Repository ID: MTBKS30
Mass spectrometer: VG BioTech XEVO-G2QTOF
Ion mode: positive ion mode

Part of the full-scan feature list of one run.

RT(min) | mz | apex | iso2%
5.15 | 407.292 | 1.0e3 | -
5.15 | 203.179 | 6.1e2 | -
5.15 | 453.264 | 5.9e2 | -
5.16 | 535.246 | 7.5e2 | -
5.16 | 311.231 | 6.6e2 | -
5.17 | 691.362 | 1.3e3 | -
5.17 | 181.121 | 7.5e2 | -
5.17 | 517.322 | 5.6e2 | -
5.17 | 576.295 | 1.0e3 | -
5.17 | 705.351 | 9.0e2 | -
5.17 | 691.371 | 8.7e2 | -
5.18 | 536.236 | 1.2e3 | -
5.18 | 550.219 | 1.1e3 | -
5.18 | 576.303 | 1.0e3 | -
5.18 | 551.219 | 6.3e2 | -
5.18 | 673.358 | 6.0e2 | -
5.18 | 339.105 | 1.0e3 | -
5.18 | 339.112 | 8.7e2 | -
5.18 | 315.141 | 6.5e2 | -
5.19 | 303.230 | 7.6e2 | -
5.19 | 439.288 | 9.3e2 | -
5.19 | 592.298 | 6.5e2 | -
5.19 | 505.283 | 5.7e2 | -
5.19 | 339.101 | 6.9e2 | -
5.20 | 441.302 | 1.4e3 | -
5.20 | 536.246 | 7.8e2 | -
5.20 | 451.256 | 6.4e2 | -
5.20 | 399.147 | 1.0e3 | -
5.20 | 405.279 | 7.0e2 | -
5.20 | 568.224 | 6.5e2 | -
5.20 | 723.359 | 6.5e2 | -
5.20 | 215.178 | 5.7e2 | -
5.23 | 1211.531 | 1.4e3 | -
5.23 | 305.248 | 9.7e2 | -
5.23 | 339.109 | 7.8e2 | -
5.23 | 1212.530 | 6.5e2 | -
5.23 | 1212.581 | 1.1e3 | -
5.23 | 1124.568 | 6.7e2 | -
5.23 | 874.344 | 6.5e2 | -
5.23 | 1131.566 | 6.0e2 | -
5.24 | 1214.542 | 1.6e3 | -
5.24 | 1112.575 | 8.7e2 | -
5.24 | 1033.520 | 8.4e2 | -
5.24 | 1215.054 | 7.0e2 | -
5.24 | 425.216 | 5.9e2 | -
5.24 | 302.184 | 1.2e3 | -
5.24 | 1211.547 | 9.4e2 | -
5.24 | 1032.530 | 8.4e2 | -
5.24 | 469.256 | 7.7e2 | -
5.24 | 1332.665 | 6.0e2 | -
5.24 | 1112.591 | 6.4e2 | -
5.24 | 1194.589 | 6.2e2 | -
5.24 | 1110.601 | 6.0e2 | -
5.24 | 1214.049 | 1.8e3 | -
5.24 | 1124.548 | 7.6e2 | -
5.24 | 1212.558 | 9.2e2 | -
5.24 | 277.625 | 5.7e2 | -
5.24 | 593.280 | 1.5e3 | -
5.24 | 1196.598 | 1.2e3 | -
5.24 | 1212.594 | 8.0e2 | -
5.24 | 1110.539 | 7.7e2 | -
5.24 | 911.927 | 7.4e2 | -
5.24 | 1195.573 | 5.8e2 | -
5.25 | 1214.577 | 1.0e3 | -
5.25 | 1124.589 | 9.0e2 | -
5.25 | 1213.508 | 8.9e2 | -
5.25 | 1197.619 | 5.7e2 | -
5.25 | 404.188 | 1.8e3 | -
5.25 | 912.431 | 7.0e2 | -
5.25 | 585.234 | 1.6e3 | -
5.25 | 286.638 | 7.2e2 | -
5.25 | 287.238 | 6.5e2 | -
5.25 | 1205.058 | 6.3e2 | -
5.26 | 609.789 | 1.3e3 | -
5.26 | 1113.555 | 9.8e2 | -
5.26 | 277.632 | 8.6e2 | -
5.26 | 1204.044 | 8.1e2 | -
5.26 | 111.020 | 7.4e2 | -
5.26 | 1214.539 | 7.1e2 | -
5.26 | 1124.571 | 8.0e2 | -
5.26 | 433.235 | 7.5e2 | -
5.26 | 1112.538 | 1.3e3 | -
5.26 | 572.272 | 7.7e2 | -
5.27 | 531.211 | 7.2e2 | -
5.27 | 585.245 | 9.2e2 | -
5.27 | 469.244 | 8.1e2 | -
5.27 | 284.170 | 6.3e2 | -
5.27 | 453.261 | 8.5e2 | -
5.27 | 285.182 | 6.7e2 | -
5.27 | 284.166 | 5.7e2 | -
5.28 | 1193.535 | 6.8e2 | -
5.28 | 365.144 | 5.7e2 | -
5.28 | 483.224 | 1.1e3 | -
5.28 | 794.361 | 9.3e2 | 34
5.28 | 1193.499 | 7.2e2 | -
5.28 | 1208.503 | 6.9e2 | -
5.28 | 424.207 | 9.5e2 | -
5.28 | 1053.500 | 6.6e2 | -
5.28 | 551.240 | 5.8e2 | -
5.28 | 549.215 | 1.6e3 | -
